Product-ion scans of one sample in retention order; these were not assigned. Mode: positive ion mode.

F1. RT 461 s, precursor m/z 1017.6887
Mass | Int. [%]
104.1070 | 55
184.0735 | 100
258.1104 | 3
478.3298 | 9
496.3406 | 55
497.3432 | 7
504.3452 | 9
522.3561 | 54
523.3586 | 7

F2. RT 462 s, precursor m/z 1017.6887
Mass | Int. [%]
478.3138 | 14
496.3038 | 88
504.3151 | 16
510.3534 | 6
522.3095 | 100
536.3386 | 6
599.3759 | 23
625.4321 | 24

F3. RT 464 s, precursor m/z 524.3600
Mass | Int. [%]
184.0173 | 35
185.0175 | 14
185.9957 | 6
504.3446 | 4
505.3447 | 73
506.3354 | 100

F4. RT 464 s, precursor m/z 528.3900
Mass | Int. [%]
104.1068 | 50
184.0734 | 100
510.3826 | 10
528.3936 | 40

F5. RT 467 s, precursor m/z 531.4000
Mass | Int. [%]
104.1069 | 42
105.1101 | 13
184.0734 | 100
185.0771 | 38
186.0778 | 27
513.3942 | 10
531.4048 | 23

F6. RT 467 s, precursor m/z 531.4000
Mass | Int. [%]
184.0090 | 33
184.9931 | 14
186.0140 | 7
511.3234 | 5
512.3436 | 72
513.3286 | 100

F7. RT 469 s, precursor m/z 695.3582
Mass | Int. [%]
299.2726 | 21
325.0259 | 18
381.2112 | 28
384.3563 | 44
395.1900 | 74
399.4508 | 23
432.5117 | 33
449.2401 | 38
490.3603 | 33
505.3630 | 26
511.2651 | 46
522.3550 | 18
543.3149 | 45
547.4408 | 24
579.0890 | 21
592.1757 | 44
613.7984 | 91
617.2037 | 20
631.3026 | 40
635.2938 | 30
637.4359 | 80
638.5370 | 18
645.4360 | 74
651.6608 | 30
656.8397 | 100
659.3740 | 37
678.5703 | 28
695.3646 | 31

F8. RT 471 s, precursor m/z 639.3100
Mass | Int. [%]
338.0270 | 3
393.0872 | 4
394.0894 | 9
395.0918 | 7
526.1837 | 13
527.1863 | 30
582.2462 | 22
583.2491 | 100
639.3121 | 16

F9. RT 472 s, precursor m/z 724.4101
Mass | Int. [%]
522.3627 | 7
523.3501 | 7
524.3834 | 8
621.2106 | 9
637.2356 | 100
706.4158 | 11
707.5550 | 10

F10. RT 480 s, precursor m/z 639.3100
Mass | Int. [%]
393.0865 | 4
394.0899 | 8
395.0921 | 7
526.1844 | 14
527.1873 | 29
582.2467 | 21
583.2496 | 100
639.3126 | 16

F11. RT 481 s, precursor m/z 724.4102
Mass | Int. [%]
177.0404 | 5
266.1961 | 4
385.1261 | 4
517.3099 | 4
519.1229 | 4
522.2009 | 8
523.3658 | 16
524.1990 | 12
533.3882 | 3
574.2639 | 5
618.0424 | 3
621.0602 | 18
636.2744 | 5
637.1876 | 100
639.1406 | 12
648.3973 | 8
661.2466 | 4
663.3829 | 6
665.4124 | 4
666.3296 | 8
667.4138 | 6
668.6305 | 6
673.0599 | 7
688.2918 | 4
689.3242 | 3
706.3239 | 63
707.4238 | 29
708.3810 | 4

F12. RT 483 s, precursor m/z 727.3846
Mass | Int. [%]
103.9983 | 3
106.0845 | 3
202.9793 | 3
203.0489 | 3
313.1252 | 6
369.1817 | 30
411.1658 | 4
494.0258 | 3
497.3183 | 4
525.1656 | 4
526.1672 | 4
557.2101 | 13
581.2636 | 3
613.2682 | 72
669.3318 | 100
727.3826 | 8

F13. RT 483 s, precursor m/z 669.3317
Mass | Int. [%]
181.0262 | 17
245.0940 | 8
283.1098 | 11
313.1203 | 30
339.1726 | 3
369.1828 | 100
383.1986 | 4
501.1445 | 4
557.2073 | 53
613.2699 | 98
669.3322 | 48

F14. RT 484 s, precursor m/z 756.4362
Mass | Int. [%]
181.0260 | 4
283.1098 | 4
313.1201 | 10
369.1827 | 52
557.2073 | 29
613.2695 | 97
614.2748 | 9
669.3317 | 100
670.3379 | 11

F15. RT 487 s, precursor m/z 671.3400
Mass | Int. [%]
181.0262 | 25
182.0298 | 6
189.0314 | 4
245.0939 | 8
246.0974 | 5
283.1097 | 11
284.1133 | 9
313.1202 | 27
314.1238 | 23
315.1262 | 8
369.1828 | 67
370.1865 | 96
371.1889 | 36
384.2018 | 4
502.1473 | 4
557.2075 | 14
558.2100 | 58
559.2125 | 38
613.2689 | 13
614.2727 | 100
615.2762 | 84
671.3392 | 51

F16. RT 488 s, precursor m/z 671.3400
Mass | Int. [%]
369.1758 | 5
370.1642 | 6
558.1895 | 6
613.6055 | 23
614.3084 | 100
615.1292 | 24

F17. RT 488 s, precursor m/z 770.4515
Mass | Int. [%]
669.2656 | 100
670.3281 | 5
671.3133 | 4

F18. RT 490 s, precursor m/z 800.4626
Mass | Int. [%]
342.1935 | 13
357.3123 | 8
518.9945 | 10
570.6525 | 9
626.4512 | 7
655.3860 | 8
659.8369 | 7
669.3741 | 62
670.3456 | 100
671.2896 | 34
679.3508 | 8
691.2863 | 8
692.1166 | 8
713.4693 | 9
714.3948 | 9
715.3176 | 8
725.4799 | 9
726.5604 | 11
738.9733 | 8
740.3687 | 33
742.3401 | 13
756.2560 | 11
764.4802 | 14
765.4705 | 17
768.5173 | 9
781.5090 | 17
782.2909 | 17
791.1653 | 23

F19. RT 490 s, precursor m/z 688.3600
Mass | Int. [%]
126.0620 | 14
127.0520 | 14
184.0734 | 100
232.8127 | 14
287.1267 | 15
387.2143 | 20
388.2144 | 25
398.0549 | 11
402.2142 | 21
403.2187 | 14
548.0090 | 19
613.2551 | 16
629.2150 | 13
635.3740 | 12

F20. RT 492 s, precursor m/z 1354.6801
Mass | Int. [%]
669.2624 | 20
691.2916 | 9
832.6678 | 18
955.5853 | 24
991.3523 | 42
1028.5020 | 34
1051.5750 | 35
1052.7236 | 28
1054.7749 | 18
1073.0292 | 46
1074.3594 | 50
1168.3539 | 17
1253.7378 | 23
1254.8574 | 19
1269.7720 | 100
1272.1034 | 20
1273.6052 | 15
1276.9380 | 16
1286.8165 | 11
1291.3466 | 11
1293.8456 | 23
1295.1672 | 30
1296.0525 | 45
1296.9580 | 43
1298.4199 | 19
1310.8491 | 12
1312.0317 | 24
1336.1626 | 28

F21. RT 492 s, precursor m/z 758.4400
Mass | Int. [%]
90.1183 | 6
142.9373 | 3
184.0737 | 18
204.9685 | 3
284.1090 | 4
313.1195 | 7
314.1230 | 5
369.1827 | 33
370.1860 | 42
371.1883 | 21
384.7058 | 3
389.2397 | 3
437.1381 | 4
495.1197 | 4
525.6846 | 4
550.1268 | 3
557.1960 | 9
558.2094 | 17
559.2115 | 27
593.0882 | 4
613.2617 | 13
614.2728 | 45
615.2757 | 100
641.1584 | 4
670.3337 | 32
671.3393 | 89
673.3552 | 6

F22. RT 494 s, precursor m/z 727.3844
Mass | Int. [%]
100.9658 | 4
167.0347 | 4
187.1653 | 4
208.8363 | 4
241.8049 | 4
251.7592 | 3
258.2944 | 4
369.1825 | 27
370.0387 | 4
507.2676 | 4
557.2018 | 18
613.2686 | 67
614.2598 | 7
650.9122 | 4
669.3309 | 100
727.3790 | 6

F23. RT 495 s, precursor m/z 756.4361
Mass | Int. [%]
181.0262 | 3
283.1107 | 3
313.1202 | 9
369.1826 | 48
557.2072 | 27
613.2695 | 94
669.3317 | 100

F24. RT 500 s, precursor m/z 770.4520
Mass | Int. [%]
285.0891 | 4
295.6940 | 11
489.2542 | 6
507.7935 | 6
514.3962 | 3
515.5698 | 7
624.1168 | 3
631.2623 | 3
633.5415 | 3
667.3158 | 4
669.2946 | 100
670.3516 | 5
671.4997 | 7
684.9941 | 12
685.7687 | 3
707.2323 | 7
710.5117 | 6
711.2448 | 5
712.5656 | 4
718.6143 | 5
725.9126 | 5
732.7703 | 3
734.3442 | 5
751.9160 | 6
752.6335 | 9
758.5710 | 4
761.4861 | 3
768.7258 | 4

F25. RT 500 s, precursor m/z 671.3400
Mass | Int. [%]
181.0261 | 21
182.0295 | 5
189.0311 | 3
245.0938 | 6
246.0965 | 3
283.1094 | 10
284.1120 | 6
285.1158 | 3
313.1199 | 20
314.1236 | 20
315.1259 | 9
369.1825 | 50
370.1860 | 76
371.1886 | 42
557.2084 | 7
558.2101 | 36
559.2120 | 44
613.2677 | 5
614.2717 | 56
615.2756 | 100

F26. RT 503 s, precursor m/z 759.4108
Mass | Int. [%]
189.0318 | 4
241.0625 | 11
245.0939 | 19
301.1559 | 3
371.1985 | 3
401.2088 | 100
701.3592 | 14

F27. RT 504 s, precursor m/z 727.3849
Mass | Int. [%]
114.0536 | 5
122.0071 | 6
179.2229 | 5
189.8698 | 6
193.2220 | 5
198.0499 | 6
228.8946 | 5
313.1180 | 7
347.0880 | 5
369.1830 | 35
373.1474 | 5
557.2070 | 10
604.1949 | 6
613.2693 | 65
632.3781 | 5
662.4724 | 6
669.3322 | 100
673.4086 | 6
712.4724 | 6

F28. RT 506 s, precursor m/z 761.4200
Mass | Int. [%]
111.9968 | 6
152.9841 | 6
184.0730 | 21
189.0303 | 7
189.1707 | 7
241.0594 | 9
245.0935 | 22
246.0961 | 13
264.2868 | 7
275.7828 | 6
285.0456 | 6
401.2091 | 54
402.2128 | 100
403.2149 | 62
438.8431 | 7
451.1595 | 5
526.2076 | 7
531.4819 | 6
584.7589 | 7
701.7766 | 7
703.3603 | 18
714.1383 | 7
737.7537 | 6

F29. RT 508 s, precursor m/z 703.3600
Mass | Int. [%]
188.9901 | 3
241.0197 | 4
245.0560 | 5
401.3020 | 82
402.1560 | 100
403.0919 | 15
646.2310 | 8

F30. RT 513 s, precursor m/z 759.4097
Mass | Int. [%]
189.0308 | 3
241.0621 | 11
245.0937 | 18
301.1581 | 4
371.1995 | 4
401.2087 | 100
701.3583 | 14

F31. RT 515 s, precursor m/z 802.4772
Mass | Int. [%]
701.3070 | 100
709.2237 | 39
710.2720 | 11
739.2847 | 96
740.2137 | 25
741.3608 | 6
742.3298 | 12
743.2911 | 3
785.3911 | 6

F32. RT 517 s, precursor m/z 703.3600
Mass | Int. [%]
189.0312 | 22
190.0348 | 7
241.0627 | 28
242.0661 | 15
243.0681 | 4
245.0939 | 47
246.0972 | 28
247.0990 | 7
401.2088 | 71
402.2124 | 100
403.2151 | 47

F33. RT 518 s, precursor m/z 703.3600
Mass | Int. [%]
188.9854 | 3
241.0320 | 3
245.0733 | 4
401.2244 | 71
402.1782 | 100
403.1493 | 37
646.2949 | 6
647.2788 | 4

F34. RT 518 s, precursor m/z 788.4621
Mass | Int. [%]
189.0314 | 5
241.0628 | 11
245.0941 | 21
301.1568 | 3
371.1975 | 3
401.2091 | 100
701.3596 | 10

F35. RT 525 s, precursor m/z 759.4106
Mass | Int. [%]
184.0735 | 13
189.0313 | 3
227.0681 | 5
241.0630 | 11
245.0942 | 18
401.2088 | 100
575.3542 | 4
701.3574 | 16

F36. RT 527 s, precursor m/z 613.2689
Mass | Int. [%]
181.0264 | 8
189.0315 | 5
227.0473 | 6
245.0941 | 8
283.1100 | 14
297.1255 | 3
313.1203 | 100
327.1361 | 3
369.1829 | 31
501.1442 | 8
557.2075 | 82
613.2700 | 38

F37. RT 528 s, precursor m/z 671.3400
Mass | Int. [%]
181.0262 | 24
182.0298 | 5
189.0314 | 3
227.0471 | 3
245.0939 | 8
246.0972 | 5
283.1098 | 10
284.1131 | 8
313.1201 | 23
314.1237 | 21
315.1262 | 5
369.1827 | 59
370.1863 | 86
371.1888 | 27
384.2017 | 3
502.1480 | 4
557.2077 | 15
558.2101 | 53
559.2125 | 27
613.2680 | 11
614.2725 | 100
615.2761 | 64
671.3381 | 36

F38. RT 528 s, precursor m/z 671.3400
Mass | Int. [%]
369.1443 | 5
370.1474 | 6
558.1725 | 7
613.5952 | 24
614.2886 | 100
615.1215 | 32

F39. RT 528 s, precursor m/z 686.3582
Mass | Int. [%]
221.2664 | 4
273.2063 | 3
406.4178 | 4
413.1811 | 6
427.1646 | 5
431.2028 | 5
481.3951 | 8
484.2722 | 4
501.7714 | 3
503.2914 | 3
549.2873 | 5
566.2906 | 5
569.2096 | 6
571.3721 | 8
595.7562 | 7
597.7726 | 4
601.3607 | 4
626.0727 | 5
628.4161 | 5
640.7928 | 8
668.5778 | 19
669.3406 | 100

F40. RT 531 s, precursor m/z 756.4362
Mass | Int. [%]
181.0261 | 5
245.0934 | 3
283.1097 | 5
313.1199 | 18
369.1825 | 53
557.2071 | 41
613.2691 | 100
669.3318 | 64

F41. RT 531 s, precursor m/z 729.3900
Mass | Int. [%]
523.3714 | 3
614.1890 | 17
669.3716 | 18
670.2806 | 100
671.2615 | 18
711.6237 | 4

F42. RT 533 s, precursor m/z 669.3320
Mass | Int. [%]
181.0262 | 19
189.0312 | 3
227.0469 | 3
245.0938 | 8
283.1095 | 12
313.1201 | 34
339.1719 | 3
369.1826 | 100
501.1443 | 4
557.2070 | 56
613.2695 | 97
669.3318 | 44

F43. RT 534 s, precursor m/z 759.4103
Mass | Int. [%]
127.0160 | 12
183.8430 | 3
184.0735 | 56
189.0326 | 5
197.0560 | 6
210.9942 | 3
227.0682 | 56
241.0630 | 8
245.0940 | 22
301.1588 | 4
363.1719 | 13
371.1981 | 4
401.2090 | 100
419.2354 | 9
575.3513 | 42
615.2756 | 7
616.2839 | 6
645.2923 | 4
672.3461 | 8
691.3114 | 4
701.3608 | 30

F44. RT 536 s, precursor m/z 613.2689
Mass | Int. [%]
181.0263 | 8
189.0314 | 5
227.0473 | 5
245.0941 | 9
283.1098 | 13
313.1202 | 100
327.1360 | 3
369.1829 | 32
501.1444 | 9
557.2073 | 85
613.2698 | 39

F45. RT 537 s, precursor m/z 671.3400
Mass | Int. [%]
181.0261 | 20
182.0298 | 4
189.0310 | 4
227.0479 | 3
245.0939 | 5
246.0970 | 3
283.1096 | 8
284.1134 | 6
313.1198 | 18
314.1238 | 21
315.1260 | 8
369.1826 | 52
370.1862 | 78
371.1889 | 43
557.2045 | 10
558.2098 | 39
559.2119 | 46
613.2646 | 7
614.2720 | 61
615.2756 | 100
671.3326 | 52

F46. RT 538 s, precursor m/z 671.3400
Mass | Int. [%]
369.0836 | 5
370.1018 | 8
371.1069 | 3
558.1332 | 7
559.1296 | 6
613.2361 | 13
614.2313 | 100
615.1885 | 99

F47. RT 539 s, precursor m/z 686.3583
Mass | Int. [%]
255.0394 | 3
430.1106 | 3
431.1146 | 5
459.2287 | 3
601.1653 | 3
626.3418 | 4
627.7327 | 6
628.3580 | 4
648.2873 | 7
651.3043 | 5
668.1946 | 9
669.3090 | 100

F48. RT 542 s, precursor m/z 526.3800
Mass | Int. [%]
183.9857 | 32
184.9910 | 12
185.9681 | 4
506.4513 | 4
507.2862 | 100
508.2754 | 65

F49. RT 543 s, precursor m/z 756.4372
Mass | Int. [%]
104.1066 | 3
184.0735 | 18
195.0418 | 14
233.1318 | 21
313.1193 | 13
369.1826 | 43
557.2064 | 42
613.2697 | 100
669.3311 | 82

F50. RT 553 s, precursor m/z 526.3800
Mass | Int. [%]
183.9747 | 27
184.9690 | 12
185.9607 | 6
506.3272 | 4
507.2834 | 56
508.2650 | 100

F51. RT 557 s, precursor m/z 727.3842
Mass | Int. [%]
104.1072 | 8
135.1785 | 7
184.0736 | 25
207.1207 | 6
229.0980 | 14
237.8975 | 6
245.0939 | 22
273.7890 | 5
369.2186 | 100
385.2137 | 71
479.7892 | 5
518.2011 | 6
557.2044 | 14
613.2670 | 24
658.2870 | 6
669.3732 | 33

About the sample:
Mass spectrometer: LTQ Velos ETD
Method: LC-MS/MS lipidomics positive mode
Run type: pooled QC
Study: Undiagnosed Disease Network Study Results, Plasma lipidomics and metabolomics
